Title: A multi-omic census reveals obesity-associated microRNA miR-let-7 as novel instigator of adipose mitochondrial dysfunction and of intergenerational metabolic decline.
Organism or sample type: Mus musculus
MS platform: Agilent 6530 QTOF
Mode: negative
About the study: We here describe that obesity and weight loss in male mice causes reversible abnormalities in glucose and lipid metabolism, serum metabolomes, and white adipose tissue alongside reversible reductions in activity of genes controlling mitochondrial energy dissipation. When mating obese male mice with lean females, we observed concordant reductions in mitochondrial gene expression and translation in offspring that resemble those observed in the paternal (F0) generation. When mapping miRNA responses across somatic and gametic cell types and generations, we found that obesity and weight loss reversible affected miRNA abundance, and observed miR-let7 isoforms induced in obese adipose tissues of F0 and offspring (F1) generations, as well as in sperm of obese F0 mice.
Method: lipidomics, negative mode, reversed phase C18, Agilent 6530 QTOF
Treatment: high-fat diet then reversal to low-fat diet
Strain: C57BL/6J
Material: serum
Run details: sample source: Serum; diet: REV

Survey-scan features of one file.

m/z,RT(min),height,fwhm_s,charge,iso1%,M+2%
701.607,7.51,4.6e3,11,-,-,-
666.607,7.54,1.4e4,7,1,43,-
724.647,7.55,1.7e4,7,1,52,17
664.626,7.55,9.9e3,7,1,48,-
642.561,7.55,4.3e3,7,-,-,-
778.618,7.55,7.6e3,7,1,48,19
727.626,7.55,3.8e3,7,-,-,-
700.607,7.56,7.1e3,8,-,-,-
692.621,7.62,1.1e4,7,1,50,-
668.588,7.62,4.1e3,5,-,-,-
870.704,7.63,4.1e4,7,1,57,20
901.718,7.63,3.6e3,8,-,-,-
810.684,7.64,5.8e4,7,1,53,16
846.660,7.64,2.0e4,7,1,53,46
952.707,7.64,1.2e4,8,1,64,22
873.685,7.64,1.2e4,7,1,50,18
970.666,7.64,5.9e3,7,1,76,29
924.675,7.64,1.7e4,7,1,56,18
900.714,7.65,5.9e3,8,-,-,-
930.725,7.65,3.8e3,8,1,75,41
984.742,7.68,4.1e3,8,1,74,-
960.741,7.71,3.7e3,7,1,73,29
1010.757,7.79,3.7e3,7,1,58,-
652.625,7.79,7.3e3,7,1,53,16
766.620,7.79,4.1e3,8,1,51,-
688.603,7.79,3.9e3,8,1,60,55
712.646,7.80,1.3e4,7,1,46,-
529.465,7.82,3.0e5,8,1,38,8
986.759,7.83,4.4e3,8,1,61,-
680.621,7.84,2.5e5,6,1,46,15
656.577,7.84,5.2e4,7,1,45,41
734.593,7.84,1.4e4,8,-,-,-
59.080,7.84,3.5e3,9,-,-,-
620.600,7.85,3.2e4,6,1,47,11
666.605,7.85,8.2e3,7,1,49,-
735.596,7.87,6.8e3,7,-,-,-
706.637,7.93,1.7e5,6,1,48,13
682.601,7.93,5.0e4,7,1,62,47
646.616,7.93,2.3e4,7,1,52,13
709.617,7.93,2.2e4,7,1,57,-
760.608,7.93,1.5e4,7,1,55,15
736.645,7.94,7.6e3,8,1,52,-
527.449,8.03,3.8e4,8,1,41,-
682.622,8.08,1.3e4,6,-,-,-
702.619,8.12,7.1e3,7,1,46,44
729.640,8.12,4.2e3,8,-,-,-
726.662,8.13,1.8e4,7,1,51,19
666.641,8.13,1.2e4,7,1,47,16
780.634,8.13,7.9e3,6,1,49,17
709.645,8.15,3.9e3,5,-,-,-
752.677,8.15,3.7e3,8,1,50,28
697.621,8.17,7.0e3,8,1,46,15
634.615,8.17,6.2e3,7,1,51,17
1012.771,8.17,5.3e3,7,1,62,-
694.636,8.18,4.2e4,7,1,49,18
748.608,8.18,5.5e3,7,1,46,20
670.592,8.19,1.2e4,8,1,50,47
988.774,8.20,4.5e3,7,1,84,41
59.079,8.23,3.8e3,3,-,-,-
736.682,8.34,3.6e3,9,1,62,30
709.021,8.45,4.8e3,63,-,-,-
762.624,8.49,1.4e4,8,1,52,15
708.652,8.50,1.3e5,7,1,48,14
684.608,8.50,3.8e4,7,1,48,44
711.633,8.50,1.8e4,7,1,50,14
648.631,8.50,1.8e4,7,1,47,13
738.663,8.50,6.8e3,8,1,56,-
724.681,8.65,3.9e3,9,1,52,26
711.666,8.69,3.5e3,6,1,46,-
141.117,8.70,2.8e4,6,-,-,-
722.667,8.73,3.6e3,13,-,-,-
141.117,8.95,2.8e4,6,-,-,-
738.698,8.95,5.8e3,9,1,50,22
141.117,9.04,3.0e4,5,-,-,-
248.964,9.63,6.3e3,4,-,-,-
119.039,10.14,3.5e5,2,1,7,-
805.989,10.14,4.0e3,18,-,-,-
283.036,10.14,3.9e3,10,-,-,-
300.013,10.25,3.7e3,338,-,-,-
775.613,10.68,3.6e3,19,1,65,-
539.002,11.17,3.6e3,297,-,-,-
283.267,11.17,7.8e3,35,1,24,-
305.219,11.22,6.2e3,45,-,-,-
265.151,11.23,5.3e3,52,-,-,-
283.036,11.27,3.6e3,90,-,-,-
155.005,11.89,3.5e3,13,-,-,-
305.218,12.11,4.2e3,14,-,-,-
155.008,12.18,3.5e3,5,-,-,-
485.009,12.27,3.6e3,123,-,-,-
305.219,12.33,4.6e3,8,-,-,-
288.018,12.46,3.6e3,32,-,-,-
288.013,12.87,3.9e3,4,-,-,-
288.016,13.42,5.1e3,48,-,-,-
288.016,14.04,5.2e3,21,-,-,-
288.016,14.12,5.2e3,7,1,27,-
